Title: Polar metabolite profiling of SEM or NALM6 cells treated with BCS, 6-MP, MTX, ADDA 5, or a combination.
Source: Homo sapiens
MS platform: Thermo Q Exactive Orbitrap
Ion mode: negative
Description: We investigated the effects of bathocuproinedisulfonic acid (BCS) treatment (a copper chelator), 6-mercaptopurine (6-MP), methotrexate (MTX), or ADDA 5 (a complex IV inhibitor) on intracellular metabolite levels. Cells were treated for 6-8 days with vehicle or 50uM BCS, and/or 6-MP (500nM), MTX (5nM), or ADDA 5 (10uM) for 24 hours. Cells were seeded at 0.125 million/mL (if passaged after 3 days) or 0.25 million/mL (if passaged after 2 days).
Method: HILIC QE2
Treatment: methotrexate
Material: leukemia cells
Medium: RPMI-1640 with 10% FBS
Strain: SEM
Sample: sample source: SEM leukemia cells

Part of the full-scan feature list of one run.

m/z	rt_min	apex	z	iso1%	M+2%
148.053	0.08	7.4e5	1	8	-
163.064	0.08	5.8e5	1	7	-
98.025	0.08	4.8e5	-	-	-
121.042	0.08	4.3e5	-	-	-
125.037	0.08	3.2e5	-	-	-
111.021	0.08	3.1e5	-	-	-
147.069	0.08	2.7e5	-	-	-
119.026	0.08	2.5e5	-	-	-
91.022	0.08	2.5e5	-	-	-
189.079	0.08	2.2e5	-	-	-
177.079	0.08	2.2e5	-	-	-
164.048	0.08	2.0e5	-	-	-
113.037	0.08	1.9e5	-	-	-
187.063	0.08	1.8e5	-	-	-
219.176	0.08	1.7e5	1	15	-
166.063	0.08	1.7e5	-	-	-
136.053	0.11	7.1e5	1	8	-
124.053	0.11	6.3e5	-	-	-
122.037	0.11	5.3e5	-	-	-
123.058	0.11	5.2e5	-	-	-
110.037	0.11	4.7e5	-	-	-
107.026	0.11	3.1e5	-	-	-
97.041	0.11	2.2e5	-	-	-
152.048	0.11	2.0e5	-	-	-
80.965	0.18	2.2e6	-	-	-
194.907	0.41	1.8e5	-	-	-
106.042	0.59	2.8e6	-	-	-
80.965	0.91	2.4e6	-	-	-
80.965	1.24	1.8e6	-	-	-
107.037	1.27	5.9e5	-	-	-
122.037	1.27	5.1e5	-	-	-
82.041	1.27	3.8e5	-	-	-
145.053	1.27	3.7e5	-	-	-
107.026	1.27	2.4e5	-	-	-
90.010	1.27	2.4e5	-	-	-
116.027	1.27	2.0e5	-	-	-
120.022	1.27	1.9e5	-	-	-
80.965	1.34	2.2e6	-	-	-
81.046	1.34	3.6e5	-	-	-
75.009	1.34	2.3e5	-	-	-
98.025	1.37	3.9e5	-	-	-
111.021	1.37	3.4e5	-	-	-
152.048	1.37	2.2e5	-	-	-
74.025	1.37	2.1e5	-	-	-
108.021	1.37	2.0e5	-	-	-
150.032	1.37	1.8e5	-	-	-
153.032	1.37	1.7e5	-	-	-
114.021	1.37	1.7e5	-	-	-
109.042	1.52	1.7e6	-	-	-
83.025	1.52	1.5e6	-	-	-
91.030	1.52	7.9e5	1	6	-
148.053	1.52	6.2e5	-	-	-
136.053	1.52	6.2e5	-	-	-
92.025	1.52	5.3e5	-	-	-
124.053	1.52	4.6e5	-	-	-
163.064	1.52	4.3e5	-	-	-
95.025	1.52	4.1e5	-	-	-
110.037	1.52	4.0e5	-	-	-
125.037	1.52	3.2e5	-	-	-
85.004	1.52	3.1e5	-	-	-
99.020	1.52	3.0e5	-	-	-
171.069	1.52	2.8e5	-	-	-
82.030	1.52	2.5e5	-	-	-
86.025	1.52	2.4e5	-	-	-
96.009	1.52	2.4e5	-	-	-
164.048	1.52	2.3e5	-	-	-
97.041	1.52	2.2e5	-	-	-
147.069	1.52	2.2e5	-	-	-
105.047	1.52	2.1e5	-	-	-
123.021	1.52	2.0e5	-	-	-
113.037	1.52	2.0e5	-	-	-
161.048	1.52	1.8e5	-	-	-
138.032	1.52	1.7e5	-	-	-
80.965	1.59	2.0e6	-	-	-
887.563	1.72	3.2e5	-	-	-
747.520	1.72	1.8e5	-	-	-
484.306	1.74	4.4e5	1	26	4
885.554	1.74	1.9e6	-	-	-
654.304	1.79	7.6e5	1	27	6
312.291	1.81	2.5e5	1	21	-
284.259	1.81	2.0e5	1	10	-
132.058	1.82	9.0e5	1	5	-
134.037	1.82	5.6e5	-	-	-
120.058	1.82	5.5e5	-	-	-
130.042	1.82	5.1e5	-	-	-
121.053	1.82	5.0e5	-	-	-
133.053	1.82	4.3e5	-	-	-
131.038	1.82	3.8e5	-	-	-
118.043	1.82	3.8e5	-	-	-
265.148	1.82	3.3e5	1	13	-
150.068	1.82	3.1e5	-	-	-
157.053	1.82	3.0e5	-	-	-
175.063	1.82	2.7e5	-	-	-
119.026	1.82	2.4e5	-	-	-
162.068	1.82	2.4e5	-	-	-
159.069	1.82	2.4e5	-	-	-
149.048	1.82	2.2e5	-	-	-
133.042	1.82	2.0e5	-	-	-
144.058	1.82	2.0e5	-	-	-
177.079	1.82	1.9e5	-	-	-
160.053	1.82	1.8e5	-	-	-
189.079	1.82	1.7e5	-	-	-
187.063	1.82	1.7e5	-	-	-
379.032	1.86	1.0e6	-	-	-
447.135	1.86	8.2e5	1	19	-
325.184	1.86	6.6e5	-	-	-
365.989	1.86	5.6e5	-	-	-
311.169	1.86	5.1e5	1	26	-
281.249	1.86	3.8e5	-	-	-
383.009	1.86	2.8e5	-	-	-
336.012	1.86	2.5e5	-	-	-
698.561	1.86	2.4e5	1	48	-
297.154	1.86	2.3e5	1	21	-
269.248	1.86	2.1e5	1	21	-
422.764	1.86	1.9e5	-	-	-
381.012	1.87	2.0e6	-	-	-
276.987	1.87	1.8e6	-	-	-
820.574	1.87	1.7e6	1	47	-
275.979	1.87	1.5e6	-	-	-
260.992	1.87	1.4e6	-	-	-
886.557	1.87	1.1e6	-	-	-
766.544	1.87	1.0e6	1	56	-
846.591	1.87	1.0e6	1	58	-
788.549	1.87	9.7e5	1	51	-
259.984	1.87	9.6e5	-	-	-
224.003	1.87	9.0e5	-	-	-
870.591	1.87	8.1e5	-	-	-
868.575	1.87	7.9e5	1	66	-
842.560	1.87	7.9e5	-	-	-
818.558	1.87	5.0e5	1	59	-
305.019	1.87	4.9e5	-	-	-
722.516	1.87	3.7e5	-	-	-
883.538	1.87	3.4e5	1	43	-
844.573	1.87	3.3e5	-	-	-
290.990	1.87	3.3e5	-	-	-
793.546	1.87	3.3e5	-	-	-
744.556	1.87	3.1e5	1	42	-
794.554	1.87	2.9e5	-	-	-
230.995	1.87	2.3e5	-	-	-
810.532	1.87	2.2e5	-	-	-
153.993	1.87	2.0e5	-	-	-
765.531	1.87	1.9e5	-	-	-
872.602	1.87	1.9e5	-	-	-
760.518	1.87	1.8e5	-	-	-
391.024	1.89	2.9e5	-	-	-
135.030	1.89	2.4e5	-	-	-
248.080	1.93	3.2e5	2	28	-
271.228	1.93	1.8e5	-	-	-
698.560	1.93	1.8e5	-	-	-
180.013	1.94	2.9e6	-	-	-
169.993	1.94	2.6e6	1	6	4
454.968	1.94	2.5e6	1	21	-
260.992	1.94	2.5e6	1	12	5
124.000	1.94	2.0e6	-	-	-
224.003	1.94	1.9e6	-	-	-
259.984	1.94	1.8e6	-	-	-
168.967	1.94	1.6e6	-	-	-
798.252	1.94	1.5e6	-	-	-
212.003	1.94	1.2e6	-	-	-
185.970	1.94	1.0e6	-	-	-
210.041	1.94	9.8e5	-	-	-
122.992	1.94	9.1e5	-	-	-
279.160	1.94	9.0e5	1	28	-
305.018	1.94	9.0e5	-	-	-
179.018	1.94	8.8e5	-	-	-
420.033	1.94	8.7e5	1	18	-
94.753	1.94	8.2e5	-	-	-
408.980	1.94	8.0e5	1	16	84
337.013	1.94	7.8e5	1	19	-
290.990	1.94	7.8e5	-	-	-
258.008	1.94	7.8e5	-	-	-
394.006	1.94	7.7e5	-	-	-
334.001	1.94	6.8e5	-	-	-
654.304	1.94	6.6e5	1	37	-
363.978	1.94	6.3e5	-	-	-
209.155	1.94	6.2e5	-	-	-
108.004	1.94	6.0e5	-	-	-
269.139	1.94	5.5e5	-	-	-
151.982	1.94	5.5e5	-	-	-
484.305	1.94	5.3e5	-	-	-
193.008	1.94	5.2e5	-	-	-
341.060	1.94	5.2e5	-	-	-
251.096	1.94	4.9e5	-	-	-
230.995	1.94	4.9e5	-	-	-
763.565	1.94	4.8e5	-	-	-
227.202	1.94	4.7e5	1	26	-
438.991	1.94	4.6e5	-	-	-
182.029	1.94	4.5e5	-	-	-
393.023	1.94	4.4e5	1	34	-
199.171	1.94	4.3e5	-	-	-
750.548	1.94	4.3e5	-	-	-
318.998	1.94	4.1e5	-	-	-
257.990	1.94	4.0e5	-	-	-
382.997	1.94	4.0e5	1	25	-
316.010	1.94	3.9e5	-	-	-
195.140	1.94	3.7e5	-	-	-
236.106	1.94	3.6e5	-	-	-
225.011	1.94	3.6e5	-	-	-
503.973	1.94	3.4e5	-	-	-
229.986	1.94	3.4e5	-	-	-
